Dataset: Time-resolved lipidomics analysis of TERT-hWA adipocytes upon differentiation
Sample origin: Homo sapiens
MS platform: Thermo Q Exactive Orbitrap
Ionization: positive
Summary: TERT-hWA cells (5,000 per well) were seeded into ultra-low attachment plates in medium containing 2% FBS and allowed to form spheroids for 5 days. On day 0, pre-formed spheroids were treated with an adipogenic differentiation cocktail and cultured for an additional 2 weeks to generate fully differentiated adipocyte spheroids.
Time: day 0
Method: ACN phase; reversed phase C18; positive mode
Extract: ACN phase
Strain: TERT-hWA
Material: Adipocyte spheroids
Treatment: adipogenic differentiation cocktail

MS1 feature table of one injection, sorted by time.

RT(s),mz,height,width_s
1915,606.788,5.2e4,21
1917,469.394,1.1e5,692
1917,602.851,1.0e5,347
1917,709.826,7.9e4,172
1917,346.032,7.5e4,74
1917,306.243,7.2e4,117
1917,463.131,6.6e4,50
1917,818.781,6.5e4,127
1920,341.930,8.1e4,424
1923,750.794,9.8e4,172
1923,399.250,7.6e4,883
1923,628.194,6.1e4,26
1923,585.450,5.9e4,98
1923,279.194,5.5e4,29
1925,554.177,1.3e5,1003
1925,305.245,6.9e4,127
1925,352.234,6.5e4,98
1925,253.121,6.1e4,45
1925,560.521,6.1e4,58
1925,316.212,5.8e4,24
1925,832.242,5.6e4,29
1925,287.148,5.4e4,26
1925,477.333,5.4e4,13
1925,305.172,5.2e4,24
1928,351.178,7.0e4,684
1928,272.259,5.8e4,72
1928,391.258,5.4e4,34
1931,349.060,1.5e5,965
1931,261.110,1.5e5,1059
1931,293.173,1.4e5,891
1931,670.838,8.4e4,254
1931,353.158,8.1e4,816
1931,388.255,7.4e4,122
1931,321.206,6.8e4,29
1931,257.175,6.6e4,344
1931,307.152,6.5e4,77
1931,339.178,6.3e4,159
1931,646.460,6.0e4,34
1931,281.211,5.7e4,26
1933,616.816,9.8e4,223
1933,252.051,6.0e4,21
1933,322.296,5.7e4,29
1936,325.163,1.3e5,697
1936,325.199,1.0e5,811
1936,402.358,6.6e4,77
1936,300.181,5.7e4,50
1936,688.521,5.6e4,40
1939,313.162,1.6e5,1024
1939,548.829,1.1e5,231
1939,310.201,7.2e4,127
1939,289.178,7.0e4,448
1939,357.204,5.9e4,61
1939,478.927,5.5e4,19
1939,353.230,5.5e4,19
1941,505.864,1.6e5,244
1941,614.820,1.5e5,220
1941,283.152,1.5e5,670
1941,420.969,9.5e4,252
1941,283.226,8.5e4,995
1941,355.173,6.8e4,95
1941,563.371,6.4e4,72
1941,349.237,6.0e4,19
1941,538.146,5.8e4,24
1944,573.851,1.2e5,241
1944,281.136,9.9e4,710
1944,332.897,7.3e4,355
1944,752.791,7.2e4,53
1944,777.813,6.2e4,34
1944,380.229,6.2e4,58
1944,659.514,5.2e4,24
1947,385.154,9.4e4,920
1947,335.175,9.3e4,307
1947,588.553,7.1e4,140
1947,336.238,5.2e4,24
1949,357.919,7.8e4,50
1949,337.163,7.1e4,795
1949,328.248,6.5e4,16
1949,371.885,5.4e4,40
1952,344.228,1.3e5,1220
1952,394.302,1.0e5,1249
1955,694.833,1.6e5,29
1955,719.855,1.6e5,26
1955,629.863,1.4e5,11
1955,311.256,1.4e5,307
1955,277.911,1.3e5,19
1955,787.841,1.3e5,16
1955,748.855,1.3e5,24
1955,1032.771,1.3e5,11
1955,295.152,1.3e5,776
1955,399.308,1.3e5,40
1955,355.282,1.1e5,114
1955,830.809,1.1e5,19
1955,855.828,9.8e4,13
1955,283.973,8.3e4,34
1955,341.267,5.6e4,16
1955,457.350,5.1e4,24
1957,313.236,1.6e5,196
1957,457.278,1.5e5,21
1957,413.885,1.5e5,13
1957,969.800,1.4e5,11
1957,284.331,1.4e5,16
1957,816.843,1.3e5,13
1957,762.821,1.3e5,26
1957,443.335,1.2e5,114
1957,270.978,1.2e5,11
1957,257.137,1.2e5,188
1957,813.338,1.2e5,8
1957,259.153,1.1e5,458
1957,315.179,1.1e5,58
1957,345.898,1.1e5,11
1957,261.131,1.1e5,37
1957,481.873,1.1e5,13
1957,1037.786,1.1e5,11
1957,861.835,1.0e5,13
1957,745.350,9.5e4,11
1957,898.796,9.1e4,13
1957,923.816,8.7e4,13
1957,556.944,8.6e4,143
1957,462.147,8.6e4,40
1957,334.223,8.5e4,16
1957,423.275,8.4e4,11
1957,793.847,7.8e4,11
1957,549.860,7.6e4,13
1957,827.840,7.2e4,11
1957,269.075,7.0e4,96
1957,416.374,6.3e4,21
1957,317.903,4.7e4,16
1960,909.803,1.6e5,13
1960,841.816,1.5e5,13
1960,705.842,1.5e5,13
1960,671.848,1.5e5,11
1960,922.801,1.4e5,13
1960,676.858,1.4e5,8
1960,990.788,1.4e5,11
1960,982.803,1.4e5,11
1960,1016.795,1.3e5,11
1960,358.251,1.3e5,11
1960,1011.784,1.3e5,11
1960,943.797,1.2e5,13
1960,264.928,1.0e5,11
1960,1045.778,9.5e4,13
1960,1084.783,8.9e4,11
1960,1118.777,8.5e4,8
1960,642.863,7.9e4,8
1960,842.317,7.6e4,8
1960,949.313,7.6e4,13
1960,876.313,5.6e4,11
1962,875.810,1.6e5,11
1962,912.782,1.5e5,19
1962,739.836,1.4e5,13
1962,980.769,1.1e5,16
1962,1079.772,5.5e4,13
1962,399.178,5.3e4,11
1962,917.791,5.0e4,13
1962,883.798,4.3e4,13
1962,287.090,4.3e4,13
1962,815.810,3.9e4,13
1965,327.121,3.1e4,11
1968,267.269,2.0e4,30
1970,578.846,6.9e4,16
1970,646.833,5.3e4,16
1970,714.821,4.2e4,13
1970,314.098,3.9e4,13
1970,782.809,3.7e4,11
1970,850.798,3.1e4,13
1970,252.160,3.1e4,41
1970,580.841,2.2e4,16
1970,648.828,2.0e4,11
1970,545.897,1.7e4,13
1973,442.871,9.5e4,19
1973,306.895,9.0e4,24
1973,510.858,7.6e4,19
1973,374.883,7.3e4,19
1973,308.891,3.4e4,19
1973,444.866,3.2e4,16
1973,376.878,2.6e4,19
1973,512.853,2.6e4,16
1973,712.821,1.8e4,13
1973,644.834,1.5e4,16
1973,265.180,1.3e4,35
1976,285.049,2.8e4,27
1976,266.102,2.6e4,27
1976,754.814,2.2e4,19
1976,698.794,2.1e4,22
1976,652.790,1.9e4,19
1976,534.867,1.7e4,14
1976,834.767,1.7e4,14
1976,341.934,1.5e4,14
1976,602.855,1.1e4,11
1978,272.945,1.0e5,41
1978,550.852,3.7e4,27
1978,714.779,3.6e4,22
1978,448.827,3.1e4,33
1978,380.840,2.9e4,35
1978,630.807,2.8e4,22
1978,686.827,2.7e4,22
1978,696.848,2.2e4,22
1978,850.753,2.2e4,16
1978,584.803,2.1e4,22
1978,303.898,2.1e4,22
